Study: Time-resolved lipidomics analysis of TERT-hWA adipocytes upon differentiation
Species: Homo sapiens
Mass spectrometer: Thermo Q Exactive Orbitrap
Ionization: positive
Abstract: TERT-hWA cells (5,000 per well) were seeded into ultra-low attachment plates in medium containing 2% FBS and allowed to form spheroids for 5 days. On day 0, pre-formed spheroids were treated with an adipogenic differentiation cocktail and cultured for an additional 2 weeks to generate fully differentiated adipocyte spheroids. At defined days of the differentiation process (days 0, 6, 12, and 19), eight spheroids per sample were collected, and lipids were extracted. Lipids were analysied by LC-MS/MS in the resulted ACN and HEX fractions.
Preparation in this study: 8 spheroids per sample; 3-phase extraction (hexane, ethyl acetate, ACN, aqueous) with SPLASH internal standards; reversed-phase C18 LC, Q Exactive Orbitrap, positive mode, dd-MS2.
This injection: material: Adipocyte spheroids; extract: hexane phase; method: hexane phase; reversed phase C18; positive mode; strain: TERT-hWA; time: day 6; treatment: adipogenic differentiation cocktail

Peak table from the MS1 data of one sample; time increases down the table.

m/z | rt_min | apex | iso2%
836.5836 | 10.19 | 1.6e5 | -
569.4004 | 10.19 | 6.4e4 | -
257.1000 | 10.19 | 3.1e4 | -
702.5374 | 10.19 | 2.9e4 | -
366.2643 | 10.19 | 2.7e4 | -
554.5630 | 10.23 | 2.4e5 | -
593.3607 | 10.23 | 9.4e4 | -
281.1734 | 10.23 | 5.4e4 | -
385.2743 | 10.23 | 4.5e4 | -
519.4399 | 10.23 | 3.9e4 | -
278.2695 | 10.23 | 3.3e4 | -
699.7982 | 10.23 | 2.7e4 | -
672.4998 | 10.28 | 1.0e5 | -
315.1784 | 10.28 | 4.1e4 | -
267.1208 | 10.28 | 3.4e4 | -
472.4372 | 10.28 | 3.2e4 | -
274.1649 | 10.28 | 3.1e4 | -
383.2047 | 10.32 | 2.3e5 | -
762.6251 | 10.32 | 4.8e4 | -
319.2246 | 10.32 | 3.8e4 | -
408.9189 | 10.32 | 3.6e4 | -
299.2585 | 10.32 | 3.4e4 | -
352.2485 | 10.32 | 3.3e4 | -
762.8213 | 10.32 | 3.3e4 | -
766.7789 | 10.32 | 2.7e4 | -
576.4997 | 10.37 | 2.5e5 | -
736.6094 | 10.37 | 1.9e5 | -
337.2530 | 10.37 | 1.8e5 | -
714.5836 | 10.37 | 1.3e5 | -
392.3070 | 10.37 | 1.2e5 | -
686.5519 | 10.37 | 1.1e5 | -
635.4448 | 10.37 | 1.1e5 | -
700.5677 | 10.37 | 1.1e5 | -
589.3892 | 10.37 | 7.5e4 | -
644.4971 | 10.37 | 6.3e4 | -
427.8472 | 10.37 | 5.9e4 | -
308.2073 | 10.37 | 3.8e4 | -
514.4839 | 10.37 | 3.8e4 | -
269.1750 | 10.37 | 3.7e4 | -
252.9975 | 10.37 | 3.1e4 | -
269.0746 | 10.37 | 3.0e4 | -
490.4266 | 10.41 | 2.0e5 | -
518.4578 | 10.41 | 1.1e5 | -
653.5709 | 10.41 | 8.9e4 | -
546.4876 | 10.41 | 8.0e4 | -
828.8109 | 10.41 | 6.2e4 | -
393.2878 | 10.41 | 5.5e4 | -
562.5414 | 10.41 | 5.1e4 | -
662.5023 | 10.41 | 4.7e4 | -
694.8332 | 10.41 | 4.5e4 | -
896.7985 | 10.41 | 4.1e4 | -
330.3007 | 10.41 | 3.3e4 | -
338.3422 | 10.41 | 3.2e4 | -
468.8907 | 10.41 | 3.1e4 | -
717.4523 | 10.46 | 2.6e5 | -
520.4737 | 10.46 | 1.5e5 | -
813.5074 | 10.46 | 7.7e4 | -
548.5056 | 10.46 | 4.8e4 | -
299.1470 | 10.46 | 3.7e4 | -
291.8717 | 10.46 | 3.2e4 | -
557.4461 | 10.46 | 3.1e4 | -
358.3320 | 10.46 | 3.0e4 | -
444.4055 | 10.46 | 2.7e4 | -
590.5153 | 10.50 | 8.7e4 | -
425.2156 | 10.50 | 5.6e4 | -
407.2836 | 10.50 | 3.9e4 | -
556.4941 | 10.54 | 1.7e5 | -
567.4398 | 10.54 | 8.1e4 | -
585.4490 | 10.59 | 1.9e5 | -
604.3819 | 10.59 | 1.7e5 | -
257.1905 | 10.59 | 6.9e4 | -
441.7885 | 10.59 | 5.5e4 | -
356.3890 | 10.59 | 4.8e4 | -
310.9133 | 10.59 | 4.0e4 | -
394.3016 | 10.59 | 3.9e4 | -
580.4944 | 10.63 | 2.5e5 | -
572.4882 | 10.63 | 1.0e5 | -
332.3314 | 10.63 | 5.8e4 | -
469.3936 | 10.63 | 5.1e4 | -
784.5254 | 10.68 | 2.5e5 | -
721.5077 | 10.68 | 2.2e5 | -
889.3949 | 10.68 | 2.0e5 | -
707.4925 | 10.68 | 1.4e5 | -
957.3832 | 10.68 | 1.4e5 | -
557.4978 | 10.68 | 8.4e4 | -
443.3347 | 10.68 | 7.3e4 | -
672.7781 | 10.68 | 6.9e4 | -
743.3924 | 10.73 | 2.5e5 | -
706.4940 | 10.73 | 1.8e5 | -
796.5631 | 10.73 | 1.6e5 | -
796.5272 | 10.73 | 1.3e5 | -
835.5241 | 10.73 | 8.5e4 | -
731.4929 | 10.73 | 7.1e4 | -
436.8581 | 10.73 | 5.0e4 | -
476.9062 | 10.73 | 4.4e4 | -
528.4993 | 10.73 | 4.0e4 | -
708.5628 | 10.77 | 2.6e5 | -
819.5313 | 10.77 | 2.3e5 | -
1075.7126 | 10.77 | 1.8e5 | 50
777.5695 | 10.77 | 1.4e5 | -
